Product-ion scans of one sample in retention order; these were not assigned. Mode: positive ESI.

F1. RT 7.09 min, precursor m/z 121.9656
121.9643 Th, 100
113.9612 Th, 4

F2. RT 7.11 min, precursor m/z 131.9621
121.9660 Th, 100
131.9614 Th, 20
103.9525 Th, 10
123.9686 Th, 8
111.0158 Th, 6

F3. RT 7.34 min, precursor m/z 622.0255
622.0263 Th, 100
540.0101 Th, 18
502.4240 Th, 12
512.4035 Th, 12
290.9245 Th, 11
539.5922 Th, 11
346.9187 Th, 10
366.8249 Th, 10
516.9050 Th, 10
185.9451 Th, 10
331.9507 Th, 10
500.2737 Th, 10
539.7986 Th, 10
396.9480 Th, 9
167.9390 Th, 9
215.0411 Th, 9
268.9890 Th, 9
287.9323 Th, 9

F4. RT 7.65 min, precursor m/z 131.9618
121.9650 Th, 100
131.9616 Th, 22
103.9455 Th, 8
101.0259 Th, 6
89.9361 Th, 4
97.9880 Th, 4
113.9623 Th, 4

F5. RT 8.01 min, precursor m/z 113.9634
91.0018 Th, 100
113.9629 Th, 71
91.9984 Th, 21
91.1054 Th, 18
82.9930 Th, 17
100.0055 Th, 16
100.9514 Th, 12
102.0067 Th, 10
98.9813 Th, 9
103.9418 Th, 9

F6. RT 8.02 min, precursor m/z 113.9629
91.0000 Th, 100
113.9645 Th, 84
100.0053 Th, 45
103.0140 Th, 37
92.0004 Th, 30
93.9574 Th, 20
90.9477 Th, 16
101.0088 Th, 16
84.9276 Th, 14
104.0082 Th, 13
100.9460 Th, 11

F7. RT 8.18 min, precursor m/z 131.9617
121.9652 Th, 100
131.9587 Th, 12
123.9640 Th, 6
130.0480 Th, 5
89.9397 Th, 4

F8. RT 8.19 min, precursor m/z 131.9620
121.9660 Th, 100
131.9624 Th, 29
123.9628 Th, 5
109.9374 Th, 4

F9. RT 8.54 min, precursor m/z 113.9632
91.0013 Th, 100
81.9954 Th, 45
91.9996 Th, 39
113.9629 Th, 34
103.0102 Th, 30
90.9460 Th, 26
100.9470 Th, 17
92.9965 Th, 16
104.0116 Th, 13
100.0055 Th, 9
109.0103 Th, 9
108.9597 Th, 7

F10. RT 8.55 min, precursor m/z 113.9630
100.9386 Th, 100
113.9630 Th, 81
90.9432 Th, 78
80.9985 Th, 75
91.0010 Th, 53
112.0121 Th, 47
100.0038 Th, 44
91.9981 Th, 42
104.0087 Th, 41
101.9914 Th, 31

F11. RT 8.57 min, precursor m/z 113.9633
91.0006 Th, 100
113.9657 Th, 72
103.0091 Th, 66
100.0061 Th, 52
92.0006 Th, 40
104.0069 Th, 34
90.9478 Th, 27
81.9986 Th, 25
92.9973 Th, 22
102.9400 Th, 20
102.0077 Th, 19
100.9430 Th, 11
107.9381 Th, 10

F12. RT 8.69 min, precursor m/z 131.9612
121.9658 Th, 100
131.9612 Th, 19
105.9432 Th, 5
115.9990 Th, 4
123.9669 Th, 4

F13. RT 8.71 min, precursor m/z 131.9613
121.9650 Th, 100
131.9631 Th, 23
123.9596 Th, 9

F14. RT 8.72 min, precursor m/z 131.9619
121.9658 Th, 100
131.9608 Th, 24
123.9687 Th, 16

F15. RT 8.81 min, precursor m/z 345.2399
345.2399 Th, 100
218.8599 Th, 11
244.1056 Th, 9
321.8923 Th, 9
238.8660 Th, 7
320.9722 Th, 7
283.0818 Th, 7
173.9888 Th, 7
216.9221 Th, 7
178.8591 Th, 6
269.2717 Th, 6
202.0708 Th, 6
303.6813 Th, 5
190.8741 Th, 5
281.0541 Th, 5
123.9672 Th, 4
261.8928 Th, 4
285.9001 Th, 4

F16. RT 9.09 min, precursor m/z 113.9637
90.9997 Th, 100
81.9954 Th, 52
91.9977 Th, 46
102.0114 Th, 23
107.9435 Th, 18
103.0116 Th, 17

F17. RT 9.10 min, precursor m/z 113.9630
90.9994 Th, 100
104.0085 Th, 49
113.9631 Th, 45
81.9967 Th, 36
91.9977 Th, 31
103.0088 Th, 30
99.9458 Th, 23
92.9964 Th, 18
100.0044 Th, 13
90.9465 Th, 12
102.0072 Th, 9

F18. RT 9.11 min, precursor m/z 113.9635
91.0013 Th, 100
104.0084 Th, 74
91.9997 Th, 58
100.0061 Th, 50
99.0041 Th, 45
111.0178 Th, 38
103.0095 Th, 32
102.0078 Th, 25
103.9458 Th, 25
82.9816 Th, 24
95.0030 Th, 20
90.9459 Th, 17
113.9642 Th, 17

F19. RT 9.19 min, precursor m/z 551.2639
551.2653 Th, 100
549.2513 Th, 11
463.2112 Th, 4
464.2154 Th, 3
533.2488 Th, 3
468.9688 Th, 3
450.2385 Th, 3
493.2412 Th, 2
393.2041 Th, 2
207.1092 Th, 2
418.1961 Th, 2
478.2455 Th, 2
449.2305 Th, 2
532.9946 Th, 2
448.2304 Th, 2
461.2384 Th, 2
534.2674 Th, 2
288.1471 Th, 2

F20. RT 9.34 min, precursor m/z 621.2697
621.2747 Th, 100
547.2393 Th, 6
593.2858 Th, 5
549.2525 Th, 5
433.2078 Th, 5
594.2718 Th, 4
417.1991 Th, 4
475.2447 Th, 4
447.2087 Th, 4
459.1851 Th, 4
475.2053 Th, 4
521.2549 Th, 4
550.2458 Th, 3
448.2194 Th, 3
519.2448 Th, 3
548.2338 Th, 3
461.2032 Th, 3
476.2094 Th, 3

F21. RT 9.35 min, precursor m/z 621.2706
621.2728 Th, 100
547.2405 Th, 6
434.2080 Th, 4
433.2040 Th, 4
520.2407 Th, 4
521.2522 Th, 4
431.1866 Th, 4
549.2565 Th, 3
593.2720 Th, 3
548.2392 Th, 3
405.2024 Th, 3
461.2069 Th, 3
446.2060 Th, 2
492.2140 Th, 2
204.9674 Th, 2
404.2068 Th, 2
557.1479 Th, 2
550.2531 Th, 2

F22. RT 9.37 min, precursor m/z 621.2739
621.2704 Th, 100
547.2313 Th, 5
432.2011 Th, 4
519.2507 Th, 4
433.2140 Th, 3
596.1234 Th, 3
461.2164 Th, 3
532.2515 Th, 3
544.4849 Th, 3
592.6802 Th, 3
228.9119 Th, 3
460.2343 Th, 3
401.1712 Th, 3
445.2100 Th, 3
462.2049 Th, 3
463.2094 Th, 3
325.1193 Th, 2
334.1554 Th, 2

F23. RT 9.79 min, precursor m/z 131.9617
121.9650 Th, 100
131.9624 Th, 27
123.9671 Th, 7

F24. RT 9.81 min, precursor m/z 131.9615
121.9653 Th, 100
131.9611 Th, 16
123.9651 Th, 7

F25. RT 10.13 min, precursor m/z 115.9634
91.9991 Th, 100
95.0072 Th, 25
101.0031 Th, 25
104.9337 Th, 13
104.9061 Th, 11
115.9642 Th, 11

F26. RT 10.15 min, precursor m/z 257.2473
257.2502 Th, 100
157.9378 Th, 17
198.9810 Th, 13
251.9173 Th, 11
97.1084 Th, 10
163.1463 Th, 10
87.0438 Th, 9
117.0898 Th, 9
160.1031 Th, 8
141.1635 Th, 8
215.1948 Th, 8
218.9664 Th, 8
255.2609 Th, 8
139.1483 Th, 7
153.1007 Th, 7
105.9654 Th, 7
171.9173 Th, 7
125.0969 Th, 6

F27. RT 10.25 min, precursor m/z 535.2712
535.2719 Th, 100
447.2144 Th, 23
419.2224 Th, 12
405.2049 Th, 9
435.2566 Th, 8
507.2784 Th, 6
433.2429 Th, 6
418.1886 Th, 5
433.2063 Th, 5
448.2169 Th, 5
507.2359 Th, 5
447.2815 Th, 5
420.1824 Th, 4
269.0590 Th, 4
394.0457 Th, 4
436.2559 Th, 4
508.1817 Th, 4
377.9845 Th, 3

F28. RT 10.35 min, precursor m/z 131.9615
121.9657 Th, 100
131.9606 Th, 54
123.9682 Th, 6
103.9611 Th, 4

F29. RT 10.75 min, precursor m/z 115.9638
91.9994 Th, 100
104.0090 Th, 73
92.9993 Th, 32
115.9645 Th, 23
83.9941 Th, 15
112.9309 Th, 14
74.9401 Th, 14
74.9905 Th, 12
102.9925 Th, 10
98.8953 Th, 6

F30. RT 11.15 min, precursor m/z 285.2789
117.0910 Th, 100
85.0986 Th, 91
226.0233 Th, 55
230.1396 Th, 50
103.0755 Th, 48
173.9886 Th, 48
101.0574 Th, 47
167.1459 Th, 47
262.1147 Th, 43
275.1296 Th, 43
201.1822 Th, 38
274.2597 Th, 38
89.0587 Th, 36
139.1140 Th, 36
254.1141 Th, 36
191.1832 Th, 29
219.7482 Th, 24

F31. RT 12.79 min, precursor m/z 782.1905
782.1929 Th, 100
299.0863 Th, 7
197.0941 Th, 6
780.5090 Th, 6
371.1010 Th, 5
357.0714 Th, 5
372.1067 Th, 5
521.1370 Th, 5
432.0970 Th, 5
225.0412 Th, 5
285.0141 Th, 4
247.0936 Th, 4
355.0660 Th, 4
360.0526 Th, 4
167.0603 Th, 4
318.9333 Th, 4
151.0389 Th, 3
287.0032 Th, 3

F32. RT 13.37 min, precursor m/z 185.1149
185.1154 Th, 100
161.9673 Th, 36
143.9584 Th, 30
114.9561 Th, 28
169.0862 Th, 11
132.9642 Th, 10
170.9728 Th, 10
134.9458 Th, 9
162.9892 Th, 9
125.0688 Th, 9
116.9713 Th, 8
134.9624 Th, 8
158.9617 Th, 8
91.9651 Th, 8
143.0830 Th, 8
163.9772 Th, 8
116.9539 Th, 5
163.8886 Th, 5

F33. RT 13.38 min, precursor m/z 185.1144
185.1135 Th, 100
116.9701 Th, 18
161.9721 Th, 18
162.9922 Th, 17
158.9541 Th, 11
116.9521 Th, 9
164.9852 Th, 9
133.9708 Th, 9
143.9584 Th, 8
167.0347 Th, 8
124.0733 Th, 7
141.9842 Th, 7
179.9722 Th, 7
144.9778 Th, 6
87.9741 Th, 5
125.1340 Th, 5
165.9891 Th, 4

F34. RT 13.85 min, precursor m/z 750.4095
709.3819 Th, 100
710.3851 Th, 39
711.3843 Th, 38
712.3885 Th, 20
693.3488 Th, 13
219.0902 Th, 6
694.3503 Th, 6
713.3822 Th, 5
472.1567 Th, 4

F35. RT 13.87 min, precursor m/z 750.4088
709.3795 Th, 100
710.3859 Th, 41
711.3785 Th, 37
693.3538 Th, 14
712.3807 Th, 10
695.3464 Th, 10
331.1497 Th, 8
487.1855 Th, 7
694.3589 Th, 6
299.0305 Th, 6
317.0411 Th, 5
521.2187 Th, 5
387.2070 Th, 5
431.1244 Th, 4
147.1192 Th, 4
471.1508 Th, 4
489.1830 Th, 4
653.3104 Th, 4

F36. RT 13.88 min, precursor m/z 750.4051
709.3801 Th, 100
710.3856 Th, 47
711.3802 Th, 42
712.3818 Th, 16
693.3452 Th, 13
471.1496 Th, 4
695.3538 Th, 4

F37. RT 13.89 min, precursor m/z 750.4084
709.3810 Th, 100
711.3806 Th, 55
710.3844 Th, 55
712.3781 Th, 18
695.3463 Th, 11
693.3524 Th, 10
694.3491 Th, 4
696.3499 Th, 4

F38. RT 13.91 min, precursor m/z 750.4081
709.3828 Th, 100
710.3859 Th, 42
711.3825 Th, 41
712.3895 Th, 13
693.3462 Th, 13
219.0933 Th, 5
471.1478 Th, 5
695.3549 Th, 5

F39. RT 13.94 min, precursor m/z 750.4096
709.3809 Th, 100
711.3837 Th, 49
710.3905 Th, 46
712.3921 Th, 13
693.3533 Th, 12

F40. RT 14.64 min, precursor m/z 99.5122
97.0084 Th, 100
98.0052 Th, 37
89.0011 Th, 19
87.9997 Th, 6

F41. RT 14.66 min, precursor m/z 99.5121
97.0085 Th, 100
88.0038 Th, 80
98.0065 Th, 29
89.0024 Th, 14
90.0019 Th, 8
92.9482 Th, 7
93.0020 Th, 7
76.9327 Th, 6
78.9992 Th, 6
93.9452 Th, 5
80.9327 Th, 5

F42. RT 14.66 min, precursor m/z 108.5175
98.0139 Th, 100
98.9477 Th, 32
89.0077 Th, 12
80.9323 Th, 9
77.9989 Th, 9
87.0052 Th, 8
100.9419 Th, 6
99.9470 Th, 4

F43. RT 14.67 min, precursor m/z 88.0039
77.5000 Th, 100
79.9938 Th, 41
84.0007 Th, 35
77.9986 Th, 26
86.4238 Th, 26

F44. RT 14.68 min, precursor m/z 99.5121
88.0036 Th, 100
97.0097 Th, 61
98.0074 Th, 51
89.0023 Th, 14
97.0360 Th, 8
79.9939 Th, 7
82.9980 Th, 7
96.0090 Th, 7
78.9979 Th, 6
89.9997 Th, 6
83.9951 Th, 4

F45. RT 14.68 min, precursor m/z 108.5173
98.0141 Th, 100
80.9313 Th, 21
96.0072 Th, 17
87.0035 Th, 16
98.9455 Th, 16
107.0154 Th, 12
98.9356 Th, 11
103.9516 Th, 8

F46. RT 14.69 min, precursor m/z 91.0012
88.0040 Th, 100
89.0029 Th, 38
78.9991 Th, 26
79.9963 Th, 14

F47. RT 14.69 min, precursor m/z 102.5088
88.0226 Th, 100
91.0000 Th, 92
79.0176 Th, 54
100.0060 Th, 32
97.0268 Th, 31
81.9947 Th, 30
101.0033 Th, 19
92.0051 Th, 10
75.0099 Th, 8
95.0020 Th, 7
99.0043 Th, 5

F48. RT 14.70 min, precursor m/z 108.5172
87.0035 Th, 100
98.9525 Th, 18
96.0031 Th, 16
103.9499 Th, 13
89.0062 Th, 13
98.0135 Th, 12
90.9559 Th, 11
86.0018 Th, 10
88.9539 Th, 9
93.9522 Th, 9
77.0002 Th, 8
74.9379 Th, 5

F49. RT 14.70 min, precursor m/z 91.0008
88.0041 Th, 100
89.0017 Th, 42
78.9991 Th, 18
78.0017 Th, 7
83.9847 Th, 6
90.9998 Th, 6
76.9321 Th, 5
84.0532 Th, 4

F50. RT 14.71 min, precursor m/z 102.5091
88.0227 Th, 100
79.0176 Th, 75
97.0283 Th, 44
91.0023 Th, 28
100.0336 Th, 17
91.9997 Th, 17
81.9918 Th, 7
74.9377 Th, 6
92.9954 Th, 5
101.0043 Th, 5
75.0458 Th, 5

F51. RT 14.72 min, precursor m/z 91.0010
88.0044 Th, 100
89.0018 Th, 60
78.9993 Th, 53
87.0034 Th, 47
84.9920 Th, 23

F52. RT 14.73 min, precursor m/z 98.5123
96.0116 Th, 100
87.0052 Th, 95
97.0078 Th, 81
77.9982 Th, 40
88.0031 Th, 40
86.0055 Th, 34
88.9500 Th, 30
87.0690 Th, 12

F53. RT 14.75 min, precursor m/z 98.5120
87.0035 Th, 100
96.0094 Th, 37
77.9975 Th, 17
97.0080 Th, 13
79.0001 Th, 10
90.0038 Th, 6

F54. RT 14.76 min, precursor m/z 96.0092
92.9980 Th, 100
83.9954 Th, 21
94.0120 Th, 14
91.9993 Th, 12
88.9915 Th, 10
90.9978 Th, 8

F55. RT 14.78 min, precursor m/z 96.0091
92.9997 Th, 100
83.9939 Th, 20
87.0059 Th, 18
96.0091 Th, 15
93.9991 Th, 13
84.9936 Th, 10

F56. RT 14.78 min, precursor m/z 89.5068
87.0038 Th, 100
77.9986 Th, 17
86.0071 Th, 10
77.0011 Th, 5

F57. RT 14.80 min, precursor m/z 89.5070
87.0038 Th, 100
77.9981 Th, 20
88.0053 Th, 8
86.0069 Th, 6

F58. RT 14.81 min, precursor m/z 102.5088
79.0175 Th, 100
88.0223 Th, 87
97.0271 Th, 20
84.9584 Th, 13
82.0231 Th, 9
90.9996 Th, 8
96.9415 Th, 7

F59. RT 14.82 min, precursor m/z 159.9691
121.9641 Th, 100
128.9499 Th, 93
131.9745 Th, 59
159.9674 Th, 52
141.9564 Th, 41
123.9665 Th, 34
115.9767 Th, 24
89.9626 Th, 22
136.9655 Th, 22
149.9546 Th, 21
153.9593 Th, 19
89.9453 Th, 18
154.9592 Th, 17
107.9522 Th, 16
135.9456 Th, 16
125.9591 Th, 15
147.9625 Th, 14
138.0456 Th, 14

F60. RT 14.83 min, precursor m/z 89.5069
87.0038 Th, 100
77.9983 Th, 20

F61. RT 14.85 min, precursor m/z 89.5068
87.0036 Th, 100
77.9982 Th, 12
86.0068 Th, 9

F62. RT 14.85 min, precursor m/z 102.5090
88.0226 Th, 100
79.0174 Th, 67
83.0157 Th, 12
88.1182 Th, 11
88.0561 Th, 9
97.0302 Th, 9
91.0009 Th, 8

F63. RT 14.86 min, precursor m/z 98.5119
87.0037 Th, 100
96.0079 Th, 43
77.9989 Th, 25
86.0116 Th, 15
95.0079 Th, 10
97.0049 Th, 9
77.0059 Th, 8
92.9692 Th, 7
78.9964 Th, 6
88.0227 Th, 6
90.0041 Th, 5

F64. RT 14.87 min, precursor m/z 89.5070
87.0039 Th, 100
77.9984 Th, 23
86.0069 Th, 11

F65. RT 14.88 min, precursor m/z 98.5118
87.0034 Th, 100
96.0095 Th, 41
77.9997 Th, 15
88.0200 Th, 6
76.9997 Th, 5
95.0104 Th, 4

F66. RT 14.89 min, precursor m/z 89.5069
87.0037 Th, 100
77.9988 Th, 17
86.0064 Th, 9
88.0039 Th, 4

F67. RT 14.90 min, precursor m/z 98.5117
87.0036 Th, 100
96.0085 Th, 56
77.9986 Th, 27
88.0056 Th, 10
97.0051 Th, 9
90.0066 Th, 7
86.0081 Th, 6
95.0068 Th, 5
89.9659 Th, 5
81.9982 Th, 4
90.9461 Th, 4

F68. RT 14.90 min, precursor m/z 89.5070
87.0035 Th, 100
77.9983 Th, 15
86.0069 Th, 9

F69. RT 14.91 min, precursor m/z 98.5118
87.0038 Th, 100
96.0092 Th, 70
77.9981 Th, 29
97.0114 Th, 12
83.0009 Th, 7
87.9575 Th, 7
88.0032 Th, 6
90.9497 Th, 6

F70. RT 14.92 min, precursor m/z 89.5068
87.0037 Th, 100
77.9983 Th, 17
86.0048 Th, 14
82.9962 Th, 4

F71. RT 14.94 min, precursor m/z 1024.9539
1001.9412 Th, 100
1024.9602 Th, 30
1002.9465 Th, 23
1003.9310 Th, 20
1004.0099 Th, 13
677.9772 Th, 10
1011.9465 Th, 10
247.9297 Th, 7
121.9682 Th, 7
449.9096 Th, 7
789.9868 Th, 7
810.9534 Th, 7
1004.9173 Th, 7
1013.9182 Th, 6
543.5613 Th, 6
349.9970 Th, 5
515.8954 Th, 5
565.9705 Th, 5

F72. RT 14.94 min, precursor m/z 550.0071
526.9939 Th, 100
527.4990 Th, 33
115.9606 Th, 15
133.9706 Th, 12
538.5052 Th, 11
525.9866 Th, 10
391.9484 Th, 9
228.9094 Th, 8
527.9813 Th, 8
507.0824 Th, 8
528.9930 Th, 8
546.1898 Th, 8
288.9907 Th, 7
247.9333 Th, 7
256.9704 Th, 7
431.7694 Th, 7
248.9151 Th, 6
414.0944 Th, 6

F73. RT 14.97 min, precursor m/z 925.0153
922.0088 Th, 100
923.0118 Th, 16
677.9724 Th, 14
789.9897 Th, 11
321.9299 Th, 7
565.9607 Th, 7

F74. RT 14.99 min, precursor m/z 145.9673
121.9669 Th, 100
123.9635 Th, 58
131.9613 Th, 31
133.9594 Th, 13
80.9412 Th, 5
90.9456 Th, 4

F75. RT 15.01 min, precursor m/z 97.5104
87.0046 Th, 100
96.0092 Th, 12
92.9969 Th, 11
86.9413 Th, 10
87.0597 Th, 10
90.9504 Th, 7
86.9259 Th, 7

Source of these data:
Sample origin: Citrus sinensis
Acquired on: maXis 4G
Extract: ethanol
Strain: Valencia orange
Material: leaf
Study: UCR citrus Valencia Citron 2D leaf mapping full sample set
